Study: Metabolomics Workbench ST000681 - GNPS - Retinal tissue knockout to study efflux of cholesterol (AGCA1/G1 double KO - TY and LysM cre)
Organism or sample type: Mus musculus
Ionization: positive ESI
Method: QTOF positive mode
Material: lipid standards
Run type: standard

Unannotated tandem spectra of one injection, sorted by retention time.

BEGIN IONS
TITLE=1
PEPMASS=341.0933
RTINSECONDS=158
341.092 79
321.269 19
321.244 25
321.216 12
321.177 28
247.045 14
238.155 7
233.036 12
215.125 100
215.090 7
172.984 11
152.060 13
149.027 13
59.062 13
END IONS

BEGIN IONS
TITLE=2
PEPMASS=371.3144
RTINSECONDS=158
371.315 7
341.272 9
341.159 13
341.095 46
324.231 6
321.254 8
321.235 10
247.058 13
233.039 6
232.967 6
215.129 19
147.064 7
129.057 7
59.062 100
END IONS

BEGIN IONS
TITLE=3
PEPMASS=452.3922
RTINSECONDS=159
452.398 64
435.368 44
371.330 9
371.312 11
371.257 9
371.207 100
371.166 19
341.224 10
341.094 40
321.237 15
239.147 75
177.113 10
133.084 28
89.061 8
END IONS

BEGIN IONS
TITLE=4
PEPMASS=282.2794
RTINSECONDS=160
282.276 94
205.140 47
199.003 31
152.026 64
151.030 100
150.022 27
149.016 30
134.099 32
125.097 24
123.118 24
123.040 24
69.072 23
59.052 54
57.076 25
END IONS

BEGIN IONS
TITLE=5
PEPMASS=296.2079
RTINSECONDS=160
282.279 2
279.165 15
205.086 10
149.022 100
121.028 4
END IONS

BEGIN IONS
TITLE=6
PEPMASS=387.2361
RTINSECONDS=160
387.234 62
384.330 26
384.295 21
367.267 70
327.073 4
302.142 10
282.274 5
279.162 47
251.186 6
205.085 27
175.133 9
173.129 4
149.023 100
59.064 6
END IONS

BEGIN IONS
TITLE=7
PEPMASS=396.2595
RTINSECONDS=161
396.258 100
387.402 9
387.288 10
387.235 100
387.199 39
384.330 37
384.294 19
379.244 10
367.271 63
279.167 40
173.123 8
149.024 26
115.079 8
101.059 25
END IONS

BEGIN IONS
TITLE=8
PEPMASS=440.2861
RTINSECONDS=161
440.288 100
396.257 64
387.227 53
384.333 10
379.230 7
367.270 19
279.167 13
261.167 6
203.131 8
198.991 6
115.075 6
101.059 6
87.045 10
59.051 6
END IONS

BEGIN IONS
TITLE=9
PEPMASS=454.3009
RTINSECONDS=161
454.297 100
440.313 54
440.285 93
413.265 18
396.259 64
387.226 23
387.204 12
384.331 12
367.265 13
279.164 9
231.160 9
217.146 11
203.131 10
101.060 18
END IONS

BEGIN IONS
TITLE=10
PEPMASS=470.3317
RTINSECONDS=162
470.329 53
454.384 7
454.303 100
453.302 27
440.320 28
440.286 57
413.263 9
396.259 26
387.227 11
233.172 7
203.123 9
175.130 10
87.045 6
59.051 7
END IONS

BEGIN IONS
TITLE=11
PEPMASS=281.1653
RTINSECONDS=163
281.164 17
207.091 16
206.089 7
205.084 3
151.028 100
150.026 85
149.023 60
123.033 4
122.031 4
121.028 4
END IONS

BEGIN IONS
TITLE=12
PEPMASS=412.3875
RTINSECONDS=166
408.303 3
395.263 29
391.352 4
391.331 4
301.141 100
236.160 3
203.126 3
195.122 12
175.133 7
149.023 6
117.089 3
87.045 5
59.061 4
59.051 7
END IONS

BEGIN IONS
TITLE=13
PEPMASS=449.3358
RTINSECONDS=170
449.335 86
419.344 8
419.314 35
419.271 9
419.238 20
419.194 4
371.327 7
371.310 5
371.276 5
371.252 7
371.201 35
293.181 5
149.023 20
59.063 100
END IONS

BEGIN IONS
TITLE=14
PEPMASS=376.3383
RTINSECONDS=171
359.316 49
359.247 5
359.210 2
358.272 6
341.305 100
341.193 6
292.983 8
274.979 12
267.266 26
249.246 4
137.134 2
123.116 3
69.073 3
57.071 2
END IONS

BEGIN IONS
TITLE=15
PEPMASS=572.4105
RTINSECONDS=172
572.413 100
425.325 70
397.288 4
376.318 48
376.235 6
376.205 4
376.175 4
359.314 26
359.206 2
341.307 37
340.225 2
327.183 5
299.152 19
267.268 7
END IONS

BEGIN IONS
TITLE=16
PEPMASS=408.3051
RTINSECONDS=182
408.308 93
406.294 19
391.341 19
391.286 14
362.304 20
266.173 34
250.177 100
236.162 41
221.174 13
220.166 7
206.151 9
195.122 24
178.120 8
149.023 31
END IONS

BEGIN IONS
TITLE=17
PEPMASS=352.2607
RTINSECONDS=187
345.297 26
345.188 9
345.152 4
335.198 3
335.125 13
328.079 6
327.290 100
271.261 6
262.978 2
253.252 26
115.075 4
87.046 2
74.098 15
59.050 2
END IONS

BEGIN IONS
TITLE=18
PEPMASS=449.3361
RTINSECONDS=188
449.340 9
413.451 3
413.264 100
396.269 2
389.258 3
367.281 27
345.299 16
327.286 32
315.226 2
301.140 6
253.251 5
59.063 16
END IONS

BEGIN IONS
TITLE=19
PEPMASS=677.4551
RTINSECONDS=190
677.461 84
505.353 2
369.288 100
369.190 4
352.243 7
351.310 47
301.142 3
END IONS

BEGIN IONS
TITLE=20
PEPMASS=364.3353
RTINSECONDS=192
364.334 3
347.306 10
329.295 13
327.288 73
327.183 3
327.078 6
301.141 100
255.259 3
151.098 3
END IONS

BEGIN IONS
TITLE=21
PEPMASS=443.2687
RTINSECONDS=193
443.265 43
440.317 11
440.288 20
426.324 5
401.267 2
383.328 18
383.245 8
367.280 100
347.300 2
347.235 2
345.224 9
327.219 23
309.207 5
301.141 9
END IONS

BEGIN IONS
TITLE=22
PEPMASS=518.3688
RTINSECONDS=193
443.332 9
443.262 80
441.321 10
440.292 27
426.309 8
423.251 5
383.326 19
383.251 10
381.298 17
367.280 100
345.228 27
327.219 44
301.144 11
159.065 33
END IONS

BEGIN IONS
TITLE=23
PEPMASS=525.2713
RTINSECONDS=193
525.271 14
518.370 25
483.369 9
465.247 39
443.261 72
441.321 13
440.327 11
440.277 19
383.333 23
381.296 49
367.279 100
345.229 20
327.221 53
159.065 32
END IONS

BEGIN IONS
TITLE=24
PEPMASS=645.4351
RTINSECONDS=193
525.292 14
518.381 13
518.357 14
465.242 41
443.263 53
441.313 11
440.309 12
383.332 12
383.244 13
381.299 37
367.281 95
327.219 31
301.139 100
159.064 16
END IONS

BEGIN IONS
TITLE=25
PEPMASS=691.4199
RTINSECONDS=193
691.417 19
645.468 11
645.432 8
525.280 10
465.245 32
443.261 25
440.291 11
413.266 75
383.327 7
381.293 15
367.278 55
345.230 8
327.220 15
301.138 100
END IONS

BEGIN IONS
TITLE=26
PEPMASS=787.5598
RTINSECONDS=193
787.553 15
727.549 11
691.411 23
645.504 9
645.422 11
518.371 15
465.244 25
443.264 42
440.307 9
413.267 100
381.301 21
367.284 40
327.217 12
301.140 90
END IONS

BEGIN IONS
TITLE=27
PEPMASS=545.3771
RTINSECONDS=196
545.381 100
540.425 93
523.399 63
522.417 4
505.388 4
391.285 11
271.117 29
253.106 13
235.096 10
211.096 6
209.115 4
207.099 3
191.106 21
165.091 10
END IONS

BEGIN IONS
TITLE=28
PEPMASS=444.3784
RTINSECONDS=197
444.379 98
427.320 5
203.127 3
59.063 100
END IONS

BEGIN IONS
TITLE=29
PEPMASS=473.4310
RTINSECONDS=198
473.435 12
444.379 100
444.332 4
444.294 2
444.259 12
427.373 3
427.317 5
413.262 2
203.126 4
88.113 17
59.063 6
END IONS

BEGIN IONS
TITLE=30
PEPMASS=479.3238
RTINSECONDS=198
479.325 42
473.427 21
473.348 19
473.267 30
473.214 3
444.376 20
444.263 2
414.276 2
413.268 6
373.187 3
149.023 2
89.117 18
88.113 100
59.062 19
END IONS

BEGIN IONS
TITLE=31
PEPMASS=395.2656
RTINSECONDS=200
395.269 13
382.285 93
382.243 100
382.200 7
365.251 9
365.224 6
365.211 9
337.216 15
307.217 10
231.158 12
217.140 7
203.126 13
177.118 6
173.120 8
END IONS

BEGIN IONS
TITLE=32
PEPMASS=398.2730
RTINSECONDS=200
398.268 29
395.306 39
395.284 24
382.286 100
382.238 63
381.255 18
365.250 17
289.205 12
289.128 26
233.175 13
203.130 14
175.134 11
131.071 17
59.053 12
END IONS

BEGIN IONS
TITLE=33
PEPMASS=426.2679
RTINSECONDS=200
409.281 100
398.298 18
398.273 18
395.292 11
395.268 19
382.308 21
382.280 48
382.241 42
233.172 16
217.143 13
175.132 20
159.102 16
101.060 41
59.052 17
END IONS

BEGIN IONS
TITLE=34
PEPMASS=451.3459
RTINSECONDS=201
426.302 100
426.261 16
409.282 82
398.376 6
398.272 6
395.356 6
395.312 9
382.287 13
382.248 17
365.213 8
279.176 5
275.187 5
60.064 9
59.063 41
END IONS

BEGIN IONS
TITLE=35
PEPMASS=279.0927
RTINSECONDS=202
205.086 16
149.023 100
121.029 7
END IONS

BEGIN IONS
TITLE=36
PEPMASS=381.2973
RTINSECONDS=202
381.295 18
371.309 23
371.223 9
371.192 7
371.165 8
313.140 8
279.164 5
259.191 6
241.175 6
205.083 9
149.023 100
147.062 15
103.130 8
102.128 16
END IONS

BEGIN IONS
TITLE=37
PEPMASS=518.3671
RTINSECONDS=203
518.367 20
492.404 10
492.315 3
475.297 10
441.322 10
429.244 7
419.229 4
413.267 100
410.276 5
381.296 29
363.170 4
301.142 4
265.249 3
159.065 38
END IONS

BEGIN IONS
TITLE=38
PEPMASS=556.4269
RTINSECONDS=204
556.432 35
521.392 7
518.364 27
492.396 11
475.298 9
441.318 21
413.264 100
381.300 55
371.228 10
269.106 9
251.090 13
225.110 7
223.094 7
159.065 34
END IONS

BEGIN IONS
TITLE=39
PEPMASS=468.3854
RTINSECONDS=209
468.382 43
451.362 7
415.353 3
415.272 100
415.217 16
303.143 2
283.175 29
233.174 3
203.129 3
177.112 4
175.132 4
133.085 6
115.075 3
END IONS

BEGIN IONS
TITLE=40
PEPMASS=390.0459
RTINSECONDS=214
373.317 14
371.318 65
371.267 8
371.246 9
371.200 100
371.165 28
355.241 8
354.353 7
354.214 6
259.197 13
259.183 6
241.175 7
149.020 8
147.065 11
END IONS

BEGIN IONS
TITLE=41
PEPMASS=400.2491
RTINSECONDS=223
396.392 3
396.328 3
396.260 100
379.234 12
361.222 2
351.236 8
300.164 3
217.142 2
88.112 17
END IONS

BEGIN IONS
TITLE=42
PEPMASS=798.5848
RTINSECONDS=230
798.587 10
542.388 12
525.362 3
391.284 100
279.158 9
167.033 7
149.023 19
END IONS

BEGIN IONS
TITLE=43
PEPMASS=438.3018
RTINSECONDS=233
438.307 42
421.350 13
415.301 10
397.291 18
396.142 11
378.128 6
338.341 100
338.218 49
321.315 10
321.191 10
303.304 6
256.263 11
239.148 18
173.039 8
END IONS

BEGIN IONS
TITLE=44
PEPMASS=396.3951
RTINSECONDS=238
396.394 10
379.230 9
360.368 4
360.323 100
360.207 16
351.241 5
343.155 6
312.326 13
301.141 7
217.143 6
163.073 17
159.062 4
101.060 14
59.062 48
END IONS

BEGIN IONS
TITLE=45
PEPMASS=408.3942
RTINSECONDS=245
391.338 3
391.283 48
279.159 9
195.122 3
167.033 17
149.023 100
71.087 2
END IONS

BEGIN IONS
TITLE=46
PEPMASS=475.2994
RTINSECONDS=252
440.341 3
429.279 5
419.234 8
393.298 5
366.350 8
366.262 100
366.206 8
366.144 7
363.195 5
363.174 12
349.220 4
307.112 10
279.095 18
251.046 8
END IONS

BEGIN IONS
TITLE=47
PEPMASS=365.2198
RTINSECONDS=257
354.333 12
354.292 17
354.244 36
354.218 11
337.224 100
323.184 6
319.182 6
309.226 29
233.169 7
221.137 7
203.135 12
175.135 16
149.031 25
59.065 17
END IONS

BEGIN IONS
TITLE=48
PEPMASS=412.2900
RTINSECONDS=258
412.288 100
395.306 7
395.260 77
367.276 9
365.130 15
354.291 9
354.251 26
337.218 53
233.176 16
203.129 15
175.134 20
117.093 9
87.045 17
59.051 28
END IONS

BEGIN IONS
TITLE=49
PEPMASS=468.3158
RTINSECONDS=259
440.378 4
440.301 100
423.246 7
419.325 9
419.308 5
419.190 4
412.289 11
412.268 6
395.271 12
395.251 7
283.174 13
173.117 5
170.081 7
149.023 5
END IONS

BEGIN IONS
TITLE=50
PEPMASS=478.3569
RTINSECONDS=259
468.380 4
468.315 6
440.285 10
412.288 2
88.113 100
END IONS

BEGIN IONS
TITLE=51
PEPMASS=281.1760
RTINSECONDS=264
207.091 16
206.089 7
205.085 3
151.028 100
150.026 82
149.023 55
123.034 3
122.032 3
121.028 3
END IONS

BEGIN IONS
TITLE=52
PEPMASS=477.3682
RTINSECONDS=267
477.367 100
460.294 3
460.275 7
442.325 8
436.338 2
436.308 8
394.294 4
391.281 3
387.230 2
301.142 3
149.023 5
133.088 1
86.071 1
59.062 35
END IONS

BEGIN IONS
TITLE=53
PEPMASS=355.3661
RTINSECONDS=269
350.342 36
338.342 100
338.228 4
321.315 11
303.305 6
135.117 2
END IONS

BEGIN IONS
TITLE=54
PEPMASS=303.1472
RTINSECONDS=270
303.146 35
235.170 100
218.108 3
213.108 4
209.076 2
205.171 4
179.106 21
175.078 3
167.035 3
163.041 3
149.047 3
149.022 98
62.981 3
59.060 4
END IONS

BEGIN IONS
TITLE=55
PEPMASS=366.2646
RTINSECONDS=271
366.263 9
360.324 14
360.215 2
338.342 30
324.326 3
321.316 4
163.076 4
88.113 100
END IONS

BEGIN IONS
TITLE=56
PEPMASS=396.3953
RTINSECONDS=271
366.264 50
360.324 37
360.208 7
338.342 100
324.319 13
321.313 11
303.304 7
301.143 7
279.093 14
219.055 6
217.144 6
163.074 8
101.061 12
59.063 62
END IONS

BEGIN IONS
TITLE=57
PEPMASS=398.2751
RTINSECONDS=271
396.391 15
396.273 21
396.254 25
379.257 7
366.259 37
360.325 37
360.206 14
338.344 100
324.326 8
321.314 10
303.303 12
279.095 7
217.142 8
163.077 13
END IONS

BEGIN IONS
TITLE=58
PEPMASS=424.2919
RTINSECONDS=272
398.290 12
396.415 8
396.388 8
396.281 17
396.258 32
396.224 8
366.258 39
360.320 38
360.208 9
338.340 100
324.327 13
279.087 9
175.132 12
133.085 10
END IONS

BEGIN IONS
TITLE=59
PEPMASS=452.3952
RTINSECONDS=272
424.359 32
424.287 53
424.261 15
407.325 14
398.273 18
396.391 14
396.264 56
366.255 43
360.325 40
338.338 100
279.094 20
239.151 28
217.144 10
59.063 10
END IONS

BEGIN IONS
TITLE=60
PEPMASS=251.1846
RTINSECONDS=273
251.184 100
233.176 4
233.119 5
209.132 5
205.124 9
195.105 4
177.053 13
175.133 11
167.078 4
149.061 11
149.023 86
121.027 13
117.092 10
59.052 52
END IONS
